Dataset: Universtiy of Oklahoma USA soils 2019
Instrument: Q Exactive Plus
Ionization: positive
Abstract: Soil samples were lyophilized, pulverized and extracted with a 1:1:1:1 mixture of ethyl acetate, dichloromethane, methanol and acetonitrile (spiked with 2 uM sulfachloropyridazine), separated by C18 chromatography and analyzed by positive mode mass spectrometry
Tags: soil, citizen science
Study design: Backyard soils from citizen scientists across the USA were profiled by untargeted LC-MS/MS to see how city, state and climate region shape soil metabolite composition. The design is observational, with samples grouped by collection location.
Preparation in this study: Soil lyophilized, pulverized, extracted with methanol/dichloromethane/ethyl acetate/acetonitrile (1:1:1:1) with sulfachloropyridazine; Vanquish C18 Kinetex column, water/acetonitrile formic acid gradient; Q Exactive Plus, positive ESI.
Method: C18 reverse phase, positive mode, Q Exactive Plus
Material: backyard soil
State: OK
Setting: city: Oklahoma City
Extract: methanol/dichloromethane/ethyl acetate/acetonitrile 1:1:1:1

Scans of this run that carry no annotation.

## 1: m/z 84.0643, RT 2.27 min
Peak m/z|int
56.0502|100
72.0284|16
60.9584|12
67.0549|4

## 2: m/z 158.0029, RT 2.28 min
Peak m/z|int
125.0026|100
97.0079|64
106.9922|59
78.9975|23

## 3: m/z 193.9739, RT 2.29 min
Peak m/z|int
135.0440|100
58.0658|26
107.0494|17

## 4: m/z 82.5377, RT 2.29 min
Peak m/z|int
71.0297|100
56.9655|27
80.0349|21
62.0245|8
56.0502|5

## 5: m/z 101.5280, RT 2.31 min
Peak m/z|int
56.9655|100
79.0183|58
70.0131|21
88.0235|16

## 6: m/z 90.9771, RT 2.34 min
Peak m/z|int
56.9655|100
79.0184|16
88.0236|7
70.0132|5

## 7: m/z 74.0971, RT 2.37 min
Peak m/z|int
74.0970|100
56.0502|25
57.0342|11
57.0706|4

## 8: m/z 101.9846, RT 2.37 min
Peak m/z|int
56.9655|100
79.0184|57
88.0235|26
70.0131|15

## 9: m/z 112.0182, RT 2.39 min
Peak m/z|int
89.0024|100
77.0133|73
98.0075|60
56.9655|40
68.0081|25
86.0184|21
61.0405|13
70.9424|10
84.0812|8

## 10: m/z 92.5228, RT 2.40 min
Peak m/z|int
60.9584|100
81.0148|15
90.0201|12

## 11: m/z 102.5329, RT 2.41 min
Peak m/z|int
56.9655|100
79.0184|55
88.0235|27
70.0131|10

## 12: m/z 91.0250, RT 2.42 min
Peak m/z|int
56.9655|100
79.0185|14
88.0237|6

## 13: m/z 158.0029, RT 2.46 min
Peak m/z|int
125.0026|100
97.0079|64
106.9922|60
78.9975|23
130.0079|5
148.0182|4

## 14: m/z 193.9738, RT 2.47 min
Peak m/z|int
135.0440|100
58.0658|27
107.0493|18

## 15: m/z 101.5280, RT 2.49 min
Peak m/z|int
56.9655|100
79.0183|59
70.0131|21
88.0235|16

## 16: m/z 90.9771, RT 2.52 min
Peak m/z|int
56.9655|100
79.0184|14
88.0237|11

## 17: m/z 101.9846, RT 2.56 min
Peak m/z|int
56.9655|100
79.0184|58
88.0235|27
70.0131|15

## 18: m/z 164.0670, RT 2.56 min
Peak m/z|int
100.0246|100
141.0247|72
140.9819|40
118.0348|22
117.9662|17
82.0142|17
84.9601|15
116.9661|12
164.0700|11
139.9819|10

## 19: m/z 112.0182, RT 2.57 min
Peak m/z|int
89.0023|100
77.0133|72
98.0076|60
56.9655|41
68.0080|32
86.0184|27
70.9424|16
61.0403|14
107.0128|9
84.0811|8

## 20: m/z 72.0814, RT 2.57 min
Peak m/z|int
72.0813|100
55.0549|35
57.0580|9
55.0185|3
56.0502|2
53.0393|2

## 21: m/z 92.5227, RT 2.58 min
Peak m/z|int
60.9583|100
81.0148|21
90.0200|7

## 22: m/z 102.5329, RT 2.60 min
Peak m/z|int
56.9655|100
79.0183|48
88.0235|24
70.0131|10

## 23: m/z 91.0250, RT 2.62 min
Peak m/z|int
56.9655|100
79.0183|13
88.0235|7

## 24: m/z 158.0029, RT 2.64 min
Peak m/z|int
125.0025|100
97.0079|69
106.9921|59
78.9975|22
148.0183|6
130.0079|5

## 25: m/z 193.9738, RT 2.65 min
Peak m/z|int
135.0440|100
58.0658|27
107.0493|19

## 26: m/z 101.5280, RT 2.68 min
Peak m/z|int
56.9655|100
79.0183|58
70.0131|22
88.0235|16

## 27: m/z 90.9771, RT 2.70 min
Peak m/z|int
56.9655|100
79.0184|18
88.0237|8

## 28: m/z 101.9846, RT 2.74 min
Peak m/z|int
56.9655|100
79.0183|56
88.0235|28
70.0131|18

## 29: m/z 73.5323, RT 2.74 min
Peak m/z|int
56.0502|100
57.0343|33
71.0296|18
57.0706|16

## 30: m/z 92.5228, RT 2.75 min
Peak m/z|int
60.9583|100
81.0148|14
90.0198|13
72.0098|6

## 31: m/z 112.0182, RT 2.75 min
Peak m/z|int
89.0023|100
77.0133|94
98.0074|59
56.9655|41
68.0081|33
61.0402|21
86.0184|19
70.9423|11
88.0048|10
84.0808|5

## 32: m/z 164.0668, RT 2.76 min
Peak m/z|int
100.0246|100
141.0246|61
140.9816|33
118.0350|23
117.9663|16
116.9664|15
82.0142|14
84.9603|11
123.0410|9
56.9656|9

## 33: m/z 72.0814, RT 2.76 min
Peak m/z|int
72.0813|100
55.0549|40
57.0580|10
55.0185|2
56.0502|2

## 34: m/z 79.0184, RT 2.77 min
Peak m/z|int
56.9655|100
79.0219|35
67.5105|22
63.9984|21
76.5156|11
61.0113|9

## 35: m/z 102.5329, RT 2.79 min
Peak m/z|int
56.9654|100
79.0183|42
88.0235|19
70.0131|11

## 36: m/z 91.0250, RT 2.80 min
Peak m/z|int
56.9655|100
79.0183|16
67.5106|14
58.5053|7
76.5158|4

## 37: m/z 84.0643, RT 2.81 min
Peak m/z|int
56.0502|100
72.0285|5

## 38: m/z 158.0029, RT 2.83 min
Peak m/z|int
125.0025|100
97.0079|64
106.9921|60
78.9975|22
148.0182|5
130.0079|5

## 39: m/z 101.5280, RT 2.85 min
Peak m/z|int
56.9654|100
79.0183|61
70.0131|21
88.0234|17

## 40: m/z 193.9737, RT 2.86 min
Peak m/z|int
135.0439|100
58.0658|24
107.0493|15

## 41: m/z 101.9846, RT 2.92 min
Peak m/z|int
56.9655|100
79.0183|54
88.0235|27
70.0131|14

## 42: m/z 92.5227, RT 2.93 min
Peak m/z|int
60.9583|100
81.0148|18
90.0200|5
65.0391|5
72.0098|5
89.1235|4

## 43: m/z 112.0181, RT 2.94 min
Peak m/z|int
89.0023|100
77.0133|84
98.0075|50
56.9655|41
68.0079|35
86.0185|27
61.0403|15
70.9422|12
84.0812|12
79.9971|4

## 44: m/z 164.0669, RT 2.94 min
Peak m/z|int
100.0246|100
141.0247|61
140.9817|30
118.0349|22
82.0142|16
117.9661|13
123.0403|12
84.9601|11
56.9654|10
116.9663|9

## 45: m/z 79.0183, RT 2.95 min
Peak m/z|int
56.9654|100
79.0218|52
63.9983|27
67.5103|17
76.5156|12
61.0113|11
70.7911|5
70.7945|4

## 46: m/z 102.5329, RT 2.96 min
Peak m/z|int
56.9655|100
79.0183|42
88.0235|27
70.0132|12

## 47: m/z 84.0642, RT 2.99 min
Peak m/z|int
56.0502|100
60.9584|5

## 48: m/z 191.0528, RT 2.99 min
Peak m/z|int
91.0546|100
167.9768|66
139.9820|49
116.9663|44
168.0367|26
80.9455|18
56.9654|17
84.9601|16
105.9630|15
140.0298|11

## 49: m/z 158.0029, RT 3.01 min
Peak m/z|int
125.0025|100
97.0079|68
106.9921|57
78.9975|23
148.0183|7
130.0079|6

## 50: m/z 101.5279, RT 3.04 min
Peak m/z|int
56.9654|100
79.0183|58
70.0131|20
88.0235|15

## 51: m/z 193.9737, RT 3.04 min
Peak m/z|int
135.0439|100
58.0658|27
107.0493|18

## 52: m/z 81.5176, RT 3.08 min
Peak m/z|int
56.9655|100
79.0182|5

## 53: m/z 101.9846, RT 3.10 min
Peak m/z|int
56.9655|100
79.0183|50
88.0235|25
70.0131|13

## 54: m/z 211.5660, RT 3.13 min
Peak m/z|int
91.0546|100
168.0366|57
84.9601|17
177.0418|11
172.0027|11
56.9655|9
159.0312|8
153.9922|6
176.9538|5
169.9870|5

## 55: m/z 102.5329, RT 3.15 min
Peak m/z|int
56.9655|100
79.0183|40
88.0235|25
70.0130|11

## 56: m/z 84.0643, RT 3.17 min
Peak m/z|int
56.0502|100
57.0706|5
55.0549|4

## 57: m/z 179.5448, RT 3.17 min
Peak m/z|int
56.9655|100
174.9848|84
97.9917|27
116.0020|18
156.9743|12
84.9601|7

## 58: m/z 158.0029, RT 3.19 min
Peak m/z|int
125.0025|100
97.0079|66
106.9921|58
78.9975|24
130.0078|8
148.0183|7
120.0238|4

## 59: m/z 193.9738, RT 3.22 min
Peak m/z|int
135.0440|100
58.0658|29
107.0493|17

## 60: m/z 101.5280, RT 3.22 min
Peak m/z|int
56.9654|100
79.0183|60
70.0131|21
88.0235|16

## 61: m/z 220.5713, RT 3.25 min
Peak m/z|int
174.9847|100
198.0008|39
90.9770|33
91.0546|14
156.9739|11
179.9897|9

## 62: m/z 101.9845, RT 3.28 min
Peak m/z|int
56.9654|100
79.0183|54
88.0235|29
70.0131|16

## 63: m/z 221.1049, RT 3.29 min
Peak m/z|int
174.9847|100
198.0007|39
90.9770|28
156.9741|11
179.9901|8
91.0547|5

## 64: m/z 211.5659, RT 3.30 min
Peak m/z|int
91.0545|100
168.0365|58
84.9601|12
177.0418|11
172.0026|10
56.9655|8
153.9921|8
159.0313|6
169.9871|5
187.9977|4

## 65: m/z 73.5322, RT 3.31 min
Peak m/z|int
56.0502|100
57.0342|34
56.0583|24
71.0297|7
57.0705|7

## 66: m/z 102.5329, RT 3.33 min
Peak m/z|int
56.9655|100
79.0183|47
88.0235|20
70.0131|12

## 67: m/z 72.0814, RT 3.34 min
Peak m/z|int
72.0813|100
55.0549|46
57.0580|13

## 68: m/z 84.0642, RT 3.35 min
Peak m/z|int
56.0502|100
57.0705|16

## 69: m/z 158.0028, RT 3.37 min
Peak m/z|int
125.0024|100
97.0079|64
106.9921|58
78.9975|22
148.0182|8
130.0079|7

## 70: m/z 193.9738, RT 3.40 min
Peak m/z|int
135.0440|100
58.0658|25
107.0493|19

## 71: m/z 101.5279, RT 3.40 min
Peak m/z|int
56.9654|100
79.0183|58
70.0131|21
88.0235|16

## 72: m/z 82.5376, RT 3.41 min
Peak m/z|int
55.0549|100
71.0296|38
56.9655|27

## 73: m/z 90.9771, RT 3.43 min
Peak m/z|int
56.9654|100
70.8225|21
76.5156|14
67.5104|7
79.5477|6
78.0788|6
60.2795|5

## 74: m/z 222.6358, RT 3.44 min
Peak m/z|int
176.9803|100
199.9963|67
72.0813|24
194.9909|14
181.9857|7
158.9695|6
174.9847|4

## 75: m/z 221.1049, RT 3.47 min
Peak m/z|int
174.9847|100
198.0008|41
90.9770|28
156.9741|11
179.9901|7
175.0264|4

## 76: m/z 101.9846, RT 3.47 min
Peak m/z|int
56.9655|100
79.0183|55
88.0235|26
70.0131|14

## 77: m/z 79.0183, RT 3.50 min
Peak m/z|int
79.0217|100
63.9983|54
56.9654|47
61.0112|12
71.2865|10
50.2771|5

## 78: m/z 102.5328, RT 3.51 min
Peak m/z|int
56.9655|100
79.0183|36
88.0236|20
70.0132|7

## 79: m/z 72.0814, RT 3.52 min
Peak m/z|int
72.0813|100
55.0549|46
57.0580|16

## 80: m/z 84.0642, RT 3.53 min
Peak m/z|int
56.0502|100
57.0706|12

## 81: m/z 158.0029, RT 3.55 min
Peak m/z|int
125.0025|100
97.0079|70
106.9921|61
78.9975|23
148.0183|9
130.0079|8
120.0236|5

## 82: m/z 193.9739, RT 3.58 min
Peak m/z|int
135.0440|100
58.0658|25
107.0493|17

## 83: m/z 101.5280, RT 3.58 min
Peak m/z|int
56.9655|100
79.0183|59
70.0131|21
88.0235|15

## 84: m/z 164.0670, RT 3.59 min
Peak m/z|int
100.0246|100
141.0247|46
118.0350|23
82.0143|18
140.9819|16
123.0405|14
56.9655|8
117.9664|8
140.0296|7
84.9601|6

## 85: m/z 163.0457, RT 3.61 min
Peak m/z|int
140.0296|100
139.9820|79
163.0456|50
116.9663|44
80.9455|24
84.9602|12
98.9557|8
138.0341|7
122.0189|6
105.0336|4

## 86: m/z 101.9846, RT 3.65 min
Peak m/z|int
56.9655|100
79.0183|55
88.0235|28
70.0131|12

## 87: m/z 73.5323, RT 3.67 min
Peak m/z|int
56.0501|100
57.0341|39
56.0582|16
57.0705|10
71.0297|7

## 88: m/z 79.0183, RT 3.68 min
Peak m/z|int
79.0217|100
63.9983|55
56.9654|27
61.0112|21
71.0718|7
71.0751|6
63.9608|5
65.3875|4
76.5156|4

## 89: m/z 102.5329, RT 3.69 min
Peak m/z|int
56.9655|100
79.0183|43
88.0235|26
70.0130|11

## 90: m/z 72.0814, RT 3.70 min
Peak m/z|int
72.0813|100
55.0549|41
57.0580|11
56.0501|2
53.0392|2

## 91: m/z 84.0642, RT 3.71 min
Peak m/z|int
56.0502|100

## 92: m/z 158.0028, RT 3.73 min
Peak m/z|int
125.0025|100
97.0079|69
106.9921|59
78.9975|24
148.0183|11
130.0079|8
120.0238|5

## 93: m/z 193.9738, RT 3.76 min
Peak m/z|int
135.0439|100
58.0658|26
107.0492|17

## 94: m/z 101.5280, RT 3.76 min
Peak m/z|int
56.9654|100
79.0183|57
70.0131|21
88.0235|15

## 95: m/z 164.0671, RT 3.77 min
Peak m/z|int
100.0246|100
141.0246|35
118.0351|23
82.0143|17
123.0404|16
140.9819|11
140.0297|7
164.0701|6
56.9655|6
141.0505|5

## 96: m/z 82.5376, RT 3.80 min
Peak m/z|int
71.0297|100
56.9655|99
55.0550|95

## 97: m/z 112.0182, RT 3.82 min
Peak m/z|int
77.0133|100
89.0023|90
56.9655|72
98.0077|61
68.0081|45
86.0185|37
61.0404|30
84.0811|10
98.0181|8
67.9440|6

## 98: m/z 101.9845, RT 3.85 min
Peak m/z|int
56.9655|100
79.0183|52
88.0235|26
70.0131|17

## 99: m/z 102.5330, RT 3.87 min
Peak m/z|int
56.9655|100
79.0184|47
88.0235|22
70.0132|11

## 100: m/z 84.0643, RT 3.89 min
Peak m/z|int
56.0502|100
